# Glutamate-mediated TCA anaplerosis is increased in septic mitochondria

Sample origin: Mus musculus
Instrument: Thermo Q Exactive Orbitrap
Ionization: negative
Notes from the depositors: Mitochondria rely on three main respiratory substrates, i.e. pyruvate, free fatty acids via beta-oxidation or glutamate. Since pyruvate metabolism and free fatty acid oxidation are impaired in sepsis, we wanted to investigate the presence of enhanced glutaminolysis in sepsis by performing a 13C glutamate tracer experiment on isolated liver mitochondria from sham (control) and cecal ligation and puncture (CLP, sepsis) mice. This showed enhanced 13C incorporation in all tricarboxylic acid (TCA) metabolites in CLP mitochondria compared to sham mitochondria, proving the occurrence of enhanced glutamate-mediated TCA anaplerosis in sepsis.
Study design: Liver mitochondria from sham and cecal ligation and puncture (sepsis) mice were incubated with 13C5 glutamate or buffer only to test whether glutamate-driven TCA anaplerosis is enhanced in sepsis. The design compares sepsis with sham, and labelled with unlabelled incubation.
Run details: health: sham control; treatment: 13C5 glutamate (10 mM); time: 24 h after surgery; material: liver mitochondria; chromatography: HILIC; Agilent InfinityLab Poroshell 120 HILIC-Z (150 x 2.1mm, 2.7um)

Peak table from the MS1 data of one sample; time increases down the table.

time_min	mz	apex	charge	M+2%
5.72	347.098	1.6e6	-	-
5.72	156.103	1.6e6	-	-
5.72	153.067	1.1e6	-	-
5.72	148.041	9.0e5	-	-
5.72	127.015	7.6e5	-	-
5.72	189.052	5.2e5	-	-
5.73	122.025	7.4e5	-	-
5.74	132.031	2.9e5	-	-
5.75	75.009	8.7e5	-	-
5.76	215.141	8.8e5	-	-
5.76	121.030	7.5e5	-	-
5.77	132.049	7.9e5	-	-
5.77	101.025	7.4e5	-	-
5.77	89.025	6.4e5	-	-
5.79	208.066	2.2e6	-	-
5.80	187.109	2.4e5	-	-
5.82	217.084	1.6e6	-	-
5.82	231.136	1.3e6	1	-
5.83	215.141	1.2e6	1	-
5.86	103.040	7.8e5	-	-
5.86	98.061	2.0e5	-	-
5.87	140.108	1.6e6	-	-
5.87	156.103	1.3e6	-	-
5.87	75.009	8.7e5	-	-
5.87	105.038	7.4e5	-	-
5.87	122.025	7.0e5	-	-
5.87	85.030	2.2e5	-	-
5.87	119.035	2.1e5	-	-
5.88	222.101	1.0e6	1	-
5.89	159.078	2.4e5	1	-
5.90	217.084	3.7e6	1	1
5.90	203.068	3.4e6	1	1
5.90	132.049	9.4e5	-	-
5.90	114.056	6.2e5	-	-
5.91	141.017	1.3e6	-	-
5.91	121.030	7.0e5	-	-
5.91	148.041	6.8e5	-	-
5.96	134.036	2.7e5	-	-
5.97	153.067	1.5e6	-	-
5.97	208.066	8.4e5	-	-
5.97	152.060	5.9e5	-	-
5.98	122.025	6.4e5	-	-
5.99	141.017	8.3e5	-	-
6.00	75.009	7.5e5	1	-
6.01	140.109	1.5e6	1	-
6.01	156.103	1.3e6	-	-
6.01	87.045	1.0e6	-	-
6.05	157.091	7.6e5	-	-
6.06	151.059	2.8e6	-	-
6.06	87.045	1.1e6	-	-
6.06	134.036	9.1e5	-	-
6.06	105.066	8.2e5	-	-
6.06	132.049	4.0e6	-	-
6.06	233.079	1.1e6	1	-
6.06	238.096	5.8e5	-	-
6.08	219.063	1.3e6	1	-
6.09	302.130	1.2e6	-	-
6.10	146.046	1.5e6	1	-
6.10	607.274	1.3e6	-	-
6.10	758.840	6.5e5	-	-
6.10	103.040	6.0e5	-	-
6.11	134.036	1.4e6	-	-
6.11	910.404	3.6e5	-	-
6.11	305.138	3.4e5	-	-
6.11	104.054	2.9e5	-	-
6.12	105.066	2.4e6	1	20
6.12	87.045	1.3e6	-	-
6.12	683.308	1.1e6	1	-
6.12	987.440	7.8e5	1	-
6.12	149.056	7.7e5	-	-
6.12	834.873	5.7e5	1	-
6.12	455.204	4.2e5	-	-
6.12	88.059	3.6e5	-	-
6.12	986.939	3.2e5	1	-
6.12	682.806	3.2e5	-	-
6.12	150.811	2.1e5	3	-
6.13	911.408	2.5e6	1	-
6.13	759.342	2.2e6	1	-
6.13	835.375	1.7e6	1	-
6.13	105.038	1.2e6	1	-
6.13	134.049	5.6e5	-	-
6.13	89.043	4.5e5	-	-
6.13	758.338	2.4e5	-	-
6.13	759.842	2.0e5	2	-
6.14	102.056	3.2e5	-	-
6.15	151.066	3.9e6	-	-
6.15	910.906	6.0e5	1	-
6.15	151.014	5.6e5	-	-
6.15	167.058	2.4e5	-	-
6.16	94.030	7.1e5	-	-
6.17	105.066	1.5e6	-	-
6.17	103.040	7.3e5	-	-
6.18	246.074	3.6e5	-	-
6.20	274.105	1.1e6	-	-
6.21	260.090	1.7e6	-	-
6.25	122.025	6.8e5	-	-
6.25	208.066	4.8e5	-	-
6.26	140.108	1.7e6	-	-
6.26	102.038	5.1e5	-	-
6.30	278.116	2.4e5	1	-
6.30	260.090	4.1e6	1	-
6.30	141.017	2.8e6	-	-
6.31	102.038	5.7e5	-	-
6.32	185.057	4.7e5	-	-
6.32	203.068	4.7e5	1	-
6.32	341.089	2.5e5	-	-
6.33	160.117	6.5e5	-	-
6.33	121.033	4.1e5	-	-
6.33	215.141	3.7e5	1	-
6.33	434.143	3.2e5	1	-
6.33	205.110	2.9e5	-	-
6.33	119.035	2.8e5	-	-
6.34	102.976	3.2e5	-	-
6.36	499.168	3.6e5	-	-
6.36	493.181	2.5e5	1	-
6.37	347.098	2.6e6	-	-
6.37	324.112	6.6e5	-	-
6.37	341.081	4.4e5	-	-
6.37	521.150	3.8e5	-	-
6.38	229.084	6.1e5	1	-
6.39	369.080	7.4e5	-	-
6.40	363.063	2.6e5	-	-
6.41	233.054	3.4e5	-	-
6.41	219.051	2.3e5	-	-
6.43	106.070	4.3e6	-	-
6.43	167.022	7.0e5	1	-
6.44	243.100	5.7e5	1	-
6.44	99.009	3.0e5	-	-
6.44	114.020	2.6e5	-	-
6.46	132.031	4.9e6	-	-
6.46	106.070	3.9e6	-	-
6.48	233.079	5.1e6	1	1
6.48	209.022	2.0e5	-	-
6.49	137.041	2.0e5	-	-
6.51	310.097	2.0e5	-	-
6.52	208.066	3.9e6	-	-
6.52	306.083	1.4e6	1	-
6.53	136.044	1.0e6	-	-
6.53	328.065	3.5e5	-	-
6.53	277.093	2.7e5	-	-
6.55	88.041	4.1e5	-	-
6.55	119.035	2.9e5	-	-
6.57	252.111	3.6e6	1	-
6.57	269.077	2.7e5	-	-
6.57	214.034	2.4e5	-	-
6.57	421.147	2.0e5	-	-
6.58	274.106	1.5e6	1	-
6.58	296.088	2.5e5	-	-
6.59	156.103	1.5e6	-	-
6.60	233.067	1.7e6	-	-
6.60	249.032	5.2e5	-	-
6.60	209.069	2.7e5	-	-
6.63	236.016	3.0e5	-	-
6.63	113.025	2.0e5	-	-
6.65	171.042	2.8e5	-	-
6.67	211.034	2.8e5	-	-
6.67	241.033	2.2e5	-	-
6.68	119.035	3.6e5	-	-
6.68	172.042	2.2e5	-	-
6.68	113.025	2.1e5	-	-
6.72	119.035	2.7e5	-	-
6.75	113.025	2.1e5	-	-
6.77	133.052	4.6e6	-	-
6.77	217.084	2.7e6	1	-
6.77	255.049	1.8e6	-	-
6.77	239.066	9.7e5	1	-
6.77	199.073	4.0e5	1	-
6.77	201.052	3.0e5	-	-
6.77	219.063	2.9e5	-	-
6.78	272.163	5.8e5	-	-
6.78	241.045	3.6e5	-	-
6.81	231.136	2.7e5	-	-
6.88	140.109	2.0e6	1	-
6.88	98.061	2.5e5	-	-
6.90	333.108	4.0e5	1	-
6.90	337.052	2.9e5	-	-
6.93	322.188	5.9e5	-	-
6.99	154.013	1.1e6	1	-
6.99	333.060	5.7e5	-	-
6.99	280.178	3.0e5	-	-
7.03	493.181	3.3e5	-	-
7.03	209.069	2.1e5	-	-
7.04	341.110	2.4e6	1	-
7.04	279.136	2.4e6	1	-
7.04	377.087	2.1e5	-	-
7.05	133.052	3.0e6	-	-
7.05	247.095	2.9e6	1	1
7.05	260.090	5.3e5	1	-
7.05	282.072	2.9e5	-	-
7.06	269.077	8.3e5	1	-
7.07	242.079	3.6e5	1	-
7.08	361.139	2.1e5	-	-
7.10	292.131	2.8e6	1	-
7.10	208.066	2.7e6	-	-
7.10	119.035	3.9e5	-	-
7.15	133.052	2.9e6	-	-
7.15	221.094	2.0e6	1	-
7.15	248.117	5.6e5	-	-
7.15	155.119	2.3e5	-	-
7.17	249.109	2.0e5	-	-
